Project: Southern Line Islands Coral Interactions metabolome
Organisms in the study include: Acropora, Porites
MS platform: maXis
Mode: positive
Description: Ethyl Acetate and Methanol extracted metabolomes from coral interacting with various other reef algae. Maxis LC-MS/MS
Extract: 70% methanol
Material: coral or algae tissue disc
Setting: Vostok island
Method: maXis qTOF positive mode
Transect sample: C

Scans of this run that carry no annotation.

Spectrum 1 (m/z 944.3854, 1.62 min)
944.381 100
745.466 28
780.909 25
694.426 24
810.951 20
364.432 18
754.460 18
698.524 16
807.956 15
798.883 14
657.990 12
739.949 12
309.274 8
108.910 5

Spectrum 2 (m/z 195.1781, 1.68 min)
139.007 100
157.027 49
116.978 37
132.005 31
147.035 30
121.006 29
175.041 29
137.035 27
131.005 25
178.998 24
179.910 10

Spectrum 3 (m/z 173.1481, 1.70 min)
157.024 100
139.009 80
116.998 30
121.002 30
167.019 29
116.981 26
149.004 26
134.997 25
131.085 23
141.034 20
117.973 14
92.941 13

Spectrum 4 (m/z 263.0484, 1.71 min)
199.008 100
165.036 28
185.972 28
237.029 27
231.022 26
235.047 23
157.072 21
232.024 21
237.204 21
261.236 21
203.004 21
217.025 20
116.007 18
136.974 17
149.013 17
209.003 17
156.952 16
169.982 16

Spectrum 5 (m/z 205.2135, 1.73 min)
100.995 100
121.002 89
131.144 77
107.007 60
166.015 59
116.014 52
175.057 50
139.025 46
157.032 46
183.055 41
118.965 40
138.004 38
167.024 38
116.978 31
131.028 22
138.151 9

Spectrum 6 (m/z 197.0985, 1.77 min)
157.025 100
175.043 61
139.006 53
114.921 35
159.037 34
141.018 29
177.045 29
122.002 27
121.001 26
116.977 24
105.113 23
123.005 23
117.026 23
100.993 21
140.022 19
181.030 16
187.000 13

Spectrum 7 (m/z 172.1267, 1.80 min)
134.997 100
116.976 73
157.025 69
119.135 42
105.996 38
121.002 38
91.016 32
92.939 30
161.049 30
89.015 28
118.005 27
139.007 15
110.061 5

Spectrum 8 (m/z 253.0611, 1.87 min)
235.050 100
199.006 82
217.023 53
195.079 48
236.062 46
149.023 45
188.117 44
121.120 44
167.981 43
203.044 42
181.990 40
165.976 39
188.085 38
168.993 35
215.070 35
154.125 34
166.032 34
211.141 33
121.059 32
134.995 32
141.082 32
201.007 32
219.022 32
237.046 32
175.062 31
206.977 30
208.069 30
157.037 28
234.996 26
154.999 25
199.999 17
213.226 17
184.117 14
195.213 13
216.830 10

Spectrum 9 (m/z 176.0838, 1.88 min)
139.008 100
121.000 92
100.993 61
141.017 55
157.025 41
107.005 38
125.024 38
159.034 38
88.985 37
127.021 36
122.998 34
116.976 32
135.001 31
115.051 28
140.014 27
149.004 24
143.017 20
124.948 17
92.941 14
124.086 13
151.012 8

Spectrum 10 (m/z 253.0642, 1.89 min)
235.045 100
199.007 71
201.007 58
217.034 58
253.063 57
207.837 43
142.050 32
217.013 31
145.992 30
178.976 30
139.042 28
151.025 28
179.077 28
209.018 28
174.010 28
105.115 27
218.025 27
218.869 27
180.995 26
184.026 25
114.007 24
200.005 24
219.022 24
236.040 23
237.042 19
116.976 17
231.167 6

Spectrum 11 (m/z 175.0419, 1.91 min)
157.026 100
139.010 73
175.044 73
122.997 54
121.004 36
116.012 30
140.003 30
114.139 28
173.072 27
158.027 24
149.004 24
115.032 22
132.089 21
141.009 21
159.112 21
106.990 21
159.034 21
142.003 19
111.058 16

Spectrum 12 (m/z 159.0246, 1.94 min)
117.121 100
135.000 56
97.996 54
88.987 52
68.977 50
116.016 47
145.132 44
115.098 36
129.015 35
142.140 34
119.970 32
144.140 32
89.002 15
107.017 15
87.970 14

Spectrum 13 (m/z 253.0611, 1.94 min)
235.048 100
253.058 55
204.001 32
218.023 29
165.041 28
115.081 27
167.111 27
177.988 26
199.008 26
189.080 25
131.135 25
193.988 25
215.081 24
126.012 23
101.989 21
175.052 21
237.045 21
165.131 21
217.027 21
209.012 20
116.014 19
135.131 18
155.046 18
219.028 18
197.022 12
198.035 12
206.979 12
201.987 11
183.066 8
201.119 7

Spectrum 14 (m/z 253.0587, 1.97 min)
199.008 100
235.046 96
217.026 78
237.054 35
155.991 34
180.998 34
209.006 31
183.985 29
228.773 27
85.995 26
218.027 26
168.993 23
129.116 22
135.082 22
201.002 20
234.968 9
236.242 8

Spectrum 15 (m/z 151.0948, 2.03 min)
116.980 100
62.947 44
135.991 36
134.992 35
118.101 31
127.017 30

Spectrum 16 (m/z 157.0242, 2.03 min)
134.030 100
143.040 76
125.023 60
116.015 58
107.034 51
103.013 42
107.005 34
97.997 33
117.023 33
88.987 32
121.091 30
137.014 30
115.977 28
98.032 27
114.974 24
155.140 24
125.053 24
153.086 22
130.113 18
54.058 16
152.897 11
125.862 9
94.063 7

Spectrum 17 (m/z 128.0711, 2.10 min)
116.975 100
91.089 57

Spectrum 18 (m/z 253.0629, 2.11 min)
199.008 100
235.048 73
173.979 18
122.064 17
88.975 16
217.026 16
125.113 16
177.136 16
219.029 15
119.020 14
167.027 14
236.028 14
176.966 14
183.988 14
203.021 14
219.208 13
237.048 13
200.023 13
199.998 13
218.022 13
151.037 12
165.968 12
209.012 11
157.040 10
177.982 8
147.175 6
201.040 6
116.974 5

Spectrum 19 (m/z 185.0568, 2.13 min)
119.014 100
101.989 97
134.995 89
98.005 78
125.024 61
134.036 55
141.129 54
116.110 51
104.982 50
127.022 50
175.054 50
151.017 49
131.139 43
84.975 42
139.020 42
123.130 41
157.027 40
129.017 39
141.023 39
169.962 30
115.010 29
143.857 28
173.045 13

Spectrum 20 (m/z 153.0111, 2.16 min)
116.979 100

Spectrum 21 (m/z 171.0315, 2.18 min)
153.017 100
90.942 53
140.003 53
135.045 51
116.975 47
118.967 33
134.996 33
123.013 27
171.030 10
97.997 9

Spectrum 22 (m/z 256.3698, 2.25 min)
217.015 100
201.005 86
240.036 61
103.993 60
237.048 49
205.091 48
146.970 47
218.984 42
183.982 41
202.013 40
235.035 37
157.992 36
200.009 36
211.115 36
215.049 36
183.012 34
205.022 26
227.240 18
219.232 12

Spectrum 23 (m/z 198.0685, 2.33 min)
175.044 100
139.006 78
157.024 51
141.015 24
107.046 19
169.037 18
176.046 18
177.054 18
100.993 18
158.027 18
159.037 17
104.998 16
134.994 16
117.024 15
120.978 15
120.999 15
152.130 15
183.012 14
117.002 13
151.008 12
140.008 7
167.016 4
157.120 4

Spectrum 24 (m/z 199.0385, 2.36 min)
177.053 100
175.045 98
139.005 91
116.974 76
158.024 73
157.020 72
121.001 67
134.990 54
193.064 52
153.018 49
87.974 42
141.015 38
159.024 34
165.197 32
161.054 23
140.961 19

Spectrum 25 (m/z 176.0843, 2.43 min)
122.998 100
139.008 88
141.006 58
94.938 52
116.012 33
159.029 33
134.997 30
121.004 30
96.934 28
117.021 28
123.993 28
97.995 28
120.989 27
157.027 26
100.995 25
151.012 21
114.137 9
156.008 9
94.870 4

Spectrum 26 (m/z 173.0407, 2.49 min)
157.025 100
116.974 97
139.007 90
130.066 72
113.997 55
107.038 53
142.150 49
115.034 47
137.033 45
111.091 44
133.871 43
134.993 43
153.059 43
111.141 42
171.087 42
121.021 19
150.956 12

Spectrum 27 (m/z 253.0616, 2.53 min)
201.008 100
236.043 91
157.082 88
217.028 87
175.062 78
235.049 78
199.067 72
133.008 70
183.988 67
200.009 64
120.125 61
119.132 55
186.010 55
200.037 55
237.042 55
179.006 52
164.995 51
199.007 51
111.089 46
211.193 46
136.026 43
219.020 43
238.955 25
241.215 9

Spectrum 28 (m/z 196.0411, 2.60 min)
175.042 100
139.009 69
157.023 54
161.992 37
130.011 36
145.024 36
134.997 33
176.043 33
191.003 31
102.985 29
140.022 25
167.019 17

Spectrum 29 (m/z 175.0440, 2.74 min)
139.008 100
175.048 69
122.998 58
157.038 55
157.021 44
159.032 44
107.005 39
141.015 38
161.140 34
116.005 33
140.017 28
167.039 24
94.935 23
134.996 23
120.997 22

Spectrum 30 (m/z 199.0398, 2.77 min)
139.012 100
159.034 70
157.029 67
175.045 50
141.021 37
117.024 34
120.997 33
125.053 33
177.053 27
120.014 26
194.985 26
122.000 24
160.037 22
122.994 21
152.017 21
114.850 11
175.083 11
123.060 7

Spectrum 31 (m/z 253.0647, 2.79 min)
235.054 100
199.011 90
200.002 80
201.014 80
217.032 66
207.025 53
175.002 52
237.052 49
167.027 47
189.096 46
165.123 45
151.032 44
209.014 44
236.047 43
142.984 42
218.066 41
119.013 39
139.020 39
140.971 39
188.998 39
218.025 38
174.002 37
183.988 36
167.985 32
205.034 26
201.066 22
236.261 22
157.040 14
235.851 14
235.753 11

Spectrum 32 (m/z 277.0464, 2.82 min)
199.013 100
134.996 98
163.005 53
233.150 53
273.002 51
237.980 48
135.996 47
237.048 47
149.081 46
194.987 45
274.979 45
116.010 44
213.004 41
235.046 41
175.220 39
180.182 39
217.033 38
113.140 37
183.991 37
217.212 33

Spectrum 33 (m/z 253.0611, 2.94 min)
235.048 100
199.012 71
217.034 49
197.003 34
126.056 33
222.192 33
132.958 31
217.065 30
219.028 30
179.179 29
178.990 28
198.993 27
201.007 27
163.979 26
167.024 25
229.092 25
96.969 24
137.114 24
197.025 23
236.050 23
183.983 22
237.037 20
235.090 18
200.029 13
221.753 8
148.024 6

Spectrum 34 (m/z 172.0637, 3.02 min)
116.980 100
153.013 81
120.999 74
139.010 63
104.954 53
140.008 40
90.941 37
134.998 36
156.987 35
157.026 28
117.982 27
124.962 17
155.105 12

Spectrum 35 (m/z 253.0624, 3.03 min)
217.034 100
235.047 47
199.013 41
231.028 40
157.043 38
125.994 37
218.034 37
237.052 36
151.035 35
135.048 34
183.983 34
136.975 33
217.074 33
178.995 32
178.008 30
181.995 29
201.032 29
236.047 29
233.029 27
141.020 27
193.185 27
167.985 26
176.966 25
140.971 24
173.066 24
197.025 23
160.973 22
156.098 22
218.134 21
253.058 20
239.272 11
217.176 5

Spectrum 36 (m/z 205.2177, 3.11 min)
139.022 100
101.001 55
177.056 54
105.003 51
157.035 49
115.102 47
159.044 44
173.069 44
137.112 43
126.927 42
121.011 41
141.041 40
180.040 40
132.135 36
122.925 36
116.998 35
116.014 34
127.017 30
106.107 28
119.013 26
196.972 13
147.018 10
173.098 7

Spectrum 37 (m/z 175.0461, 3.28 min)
139.010 100
175.046 61
134.998 58
157.027 47
149.176 34
120.993 29
88.005 28
92.945 28
141.008 28
123.003 27
141.032 26
167.024 26
140.010 25
151.017 24
159.034 24
91.045 22
117.024 16
142.155 13
108.008 10

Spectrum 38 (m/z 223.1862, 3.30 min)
185.049 100
167.028 55
115.002 51
147.095 45
134.999 43
135.092 43
166.112 36
223.187 35
117.024 31
157.042 31
207.148 31
198.082 30
175.065 29
145.113 28
164.990 28
116.012 28
181.025 28
159.064 22
101.994 19
204.194 16

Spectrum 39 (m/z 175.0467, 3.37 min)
157.029 100
125.024 90
139.011 60
175.047 59
122.996 45
116.016 41
116.976 37
98.003 36
93.106 34
120.989 33
141.018 32
100.995 27
97.924 11
122.009 10
94.084 5

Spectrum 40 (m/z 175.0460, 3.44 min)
139.010 100
175.045 68
159.029 56
140.010 46
118.980 45
140.041 44
116.014 43
148.016 41
104.012 39
134.999 39
92.952 38
120.988 32
149.009 25
136.984 24
157.028 18
117.017 14
158.022 11
116.078 10
